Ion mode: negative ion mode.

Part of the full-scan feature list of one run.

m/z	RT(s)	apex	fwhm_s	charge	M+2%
162.838	1026	1.6e1	5	-	-
683.489	1027	3.6e1	4	-	-
339.195	1028	1.6e1	7	-	-
692.535	1028	1.3e1	3	-	-
132.903	1028	3.2e1	5	-	-
438.346	1028	1.7e1	5	-	-
264.168	1028	1.0e1	4	-	-
1120.830	1028	1.0e1	3	-	-
256.097	1028	7.1e0	4	-	-
806.608	1029	1.9e1	5	-	-
837.499	1029	1.4e1	5	-	-
1003.273	1029	9.1e0	5	-	-
617.377	1029	6.1e0	4	-	-
293.176	1030	2.4e1	5	-	-
150.884	1030	1.5e1	5	-	-
182.982	1030	1.4e1	2	-	-
612.427	1030	8.5e0	6	-	-
709.522	1030	3.0e1	3	-	-
653.484	1030	1.9e1	9	-	-
667.512	1030	1.6e1	4	-	-
135.895	1031	5.0e1	8	-	-
656.501	1031	6.1e0	4	-	-
901.655	1031	1.3e1	5	-	-
184.860	1032	2.7e1	3	-	-
137.892	1032	2.3e1	12	-	-
132.866	1032	1.4e1	8	-	-
483.329	1033	2.1e1	5	-	-
517.132	1033	6.0e0	5	-	-
683.495	1034	3.1e1	9	-	-
789.218	1034	1.7e1	5	-	-
368.967	1034	1.2e1	3	-	-
681.498	1034	1.5e1	8	-	-
216.853	1034	1.5e1	3	-	-
925.216	1035	3.1e1	11	-	-
806.614	1035	1.5e1	5	-	-
132.992	1035	9.3e0	5	-	-
121.025	1035	9.1e0	8	-	-
180.837	1035	6.7e0	5	-	-
714.181	1035	1.9e1	11	-	-
715.173	1036	1.3e1	4	-	-
150.890	1036	1.3e1	5	-	-
902.628	1036	1.1e1	3	-	-
311.162	1037	9.1e0	5	-	-
184.860	1037	2.1e1	7	-	-
263.160	1038	3.0e1	5	-	-
160.842	1038	1.3e1	13	-	-
438.338	1038	1.3e1	3	-	-
625.454	1038	8.1e0	3	-	-
751.598	1038	9.5e0	3	-	-
523.350	1038	7.2e0	5	-	-
667.494	1039	1.6e1	8	-	-
162.842	1039	8.1e0	5	-	-
887.631	1039	8.1e0	4	-	-
681.517	1039	3.5e1	9	-	-
201.856	1039	3.4e1	3	-	-
114.937	1039	1.3e1	5	-	-
349.221	1039	1.3e1	4	-	-
836.613	1039	9.1e0	5	-	-
1120.872	1039	8.1e0	5	-	-
713.467	1040	1.5e1	5	-	-
293.175	1040	1.5e1	5	-	-
1045.572	1040	1.2e1	6	-	-
132.989	1041	1.0e1	5	-	-
700.482	1041	3.2e1	5	-	-
184.864	1041	2.0e1	4	-	-
120.896	1041	1.3e1	4	-	-
337.201	1041	8.8e0	5	-	-
681.530	1042	4.8e1	6	-	-
325.180	1042	2.9e1	15	1	-
102.934	1042	1.3e1	3	-	-
483.323	1042	1.1e1	6	-	-
611.461	1042	1.0e1	5	-	-
713.167	1042	2.9e1	20	-	-
222.839	1042	1.8e1	7	-	-
479.343	1043	2.8e1	4	-	-
219.826	1043	1.5e1	4	-	-
302.809	1043	1.4e1	6	-	-
477.327	1043	9.1e0	4	-	-
569.436	1043	9.1e0	6	-	-
216.845	1043	2.0e1	4	-	-
197.806	1043	1.8e1	11	-	-
160.914	1043	7.1e0	8	-	-
805.617	1044	2.2e1	4	-	-
137.889	1044	1.8e1	7	-	-
182.987	1044	1.5e1	5	-	-
527.428	1044	8.1e0	4	-	-
698.514	1044	3.0e1	6	-	-
118.924	1044	1.7e1	7	-	-
759.637	1044	8.1e0	4	-	-
700.510	1045	2.5e1	5	-	-
637.138	1045	1.4e1	4	-	-
719.482	1045	1.3e1	5	-	-
903.696	1045	8.1e0	6	-	-
236.815	1045	3.1e1	13	-	-
201.852	1045	2.8e1	3	-	-
150.887	1045	1.8e1	13	-	-
178.845	1045	9.1e0	4	-	-
715.161	1046	1.1e1	9	-	-
693.499	1046	1.0e1	4	-	-
877.646	1046	6.1e0	4	-	-
145.925	1046	1.5e1	3	-	-
925.211	1047	2.9e1	4	-	-
479.330	1047	2.1e1	5	-	-
221.831	1047	7.1e0	3	-	-
325.185	1047	2.5e1	2	-	-
483.337	1047	1.1e1	3	-	-
691.534	1048	2.3e1	3	-	-
368.973	1048	1.1e1	3	-	-
407.254	1049	2.3e1	7	-	-
713.486	1049	1.3e1	5	-	-
195.808	1049	1.2e1	4	-	-
695.532	1049	3.6e1	12	1	-
667.504	1049	3.4e1	6	-	-
765.575	1049	1.2e1	6	-	-
613.382	1049	7.1e0	5	-	-
339.191	1050	1.7e1	5	-	-
789.216	1050	1.0e1	5	-	-
113.986	1050	6.1e0	4	-	-
219.823	1050	1.4e1	6	-	-
979.765	1050	7.1e0	5	-	-
201.856	1051	3.4e1	6	-	-
723.561	1051	1.8e1	4	-	-
235.815	1051	1.4e1	7	-	-
139.943	1051	5.4e0	4	-	-
916.647	1051	1.9e1	5	1	-
714.179	1051	1.9e1	10	-	-
668.510	1051	1.8e1	4	-	-
293.175	1051	1.5e1	8	-	-
198.857	1051	1.3e1	5	-	-
877.661	1051	9.1e0	3	-	-
481.331	1052	5.0e1	12	-	-
236.810	1052	2.6e1	4	-	-
653.476	1052	1.4e1	5	-	-
667.493	1052	4.1e1	6	-	-
925.224	1052	3.5e1	8	-	-
541.413	1052	4.1e0	4	-	-
926.207	1053	2.4e1	5	-	-
407.263	1053	2.0e1	6	-	-
162.839	1053	1.7e1	5	-	-
118.899	1053	4.1e1	33	-	-
1029.594	1053	2.2e1	3	-	-
699.502	1054	3.6e1	5	-	-
926.232	1054	1.9e1	11	-	-
1001.248	1054	1.2e1	3	-	-
145.920	1054	9.9e0	8	-	-
238.826	1054	9.8e0	3	-	-
423.345	1054	8.1e0	4	-	-
467.313	1055	3.1e1	5	-	-
201.858	1055	2.6e1	4	-	-
885.685	1055	2.0e1	4	-	-
523.339	1055	9.1e0	5	-	-
451.335	1056	4.7e1	11	-	-
225.799	1056	4.5e1	4	-	-
916.682	1056	1.4e1	7	-	-
214.834	1056	4.4e1	4	-	-
467.320	1056	2.7e1	5	-	-
277.144	1056	8.1e0	5	-	-
101.930	1057	4.5e1	6	-	-
699.484	1057	2.4e1	3	-	-
687.508	1057	1.0e1	4	-	-
685.503	1057	3.2e1	3	-	-
168.987	1057	1.0e1	6	-	-
141.929	1057	8.1e0	5	-	-
325.183	1058	2.9e1	5	-	-
125.929	1058	2.8e1	9	-	-
437.337	1058	1.7e1	3	-	-
917.641	1058	1.3e1	7	-	-
265.150	1058	1.0e1	4	-	-
709.513	1058	7.4e0	5	-	-
806.586	1058	1.7e1	6	-	-
474.255	1058	1.2e1	3	-	-
102.956	1058	1.1e1	6	-	-
219.865	1058	6.1e0	5	-	-
117.922	1059	4.7e1	4	-	-
714.155	1059	1.3e1	6	-	-
486.287	1059	1.3e1	3	-	-
466.336	1060	1.6e1	3	-	-
859.554	1060	1.1e1	8	-	-
573.426	1060	1.2e1	4	-	-
872.630	1060	1.0e1	8	-	-
196.861	1060	7.5e0	4	-	-
529.418	1061	3.7e1	5	-	-
127.902	1061	7.6e0	5	-	-
887.659	1062	1.3e1	7	-	-
178.840	1062	8.1e0	4	-	-
118.927	1062	1.6e1	3	-	-
925.232	1063	2.6e1	7	-	-
473.259	1063	2.3e1	5	-	-
916.656	1063	1.7e1	5	-	-
719.468	1063	3.9e1	4	1	-
125.926	1063	2.5e1	6	-	-
218.827	1064	1.3e1	6	-	-
201.859	1064	2.3e1	3	-	-
293.180	1065	1.3e1	8	-	-
150.890	1065	1.2e1	5	-	-
789.220	1065	9.1e0	5	-	-
135.891	1066	4.3e1	4	-	-
765.608	1066	1.3e1	4	-	-
139.941	1066	1.1e1	3	-	-
692.520	1068	2.0e1	3	-	-
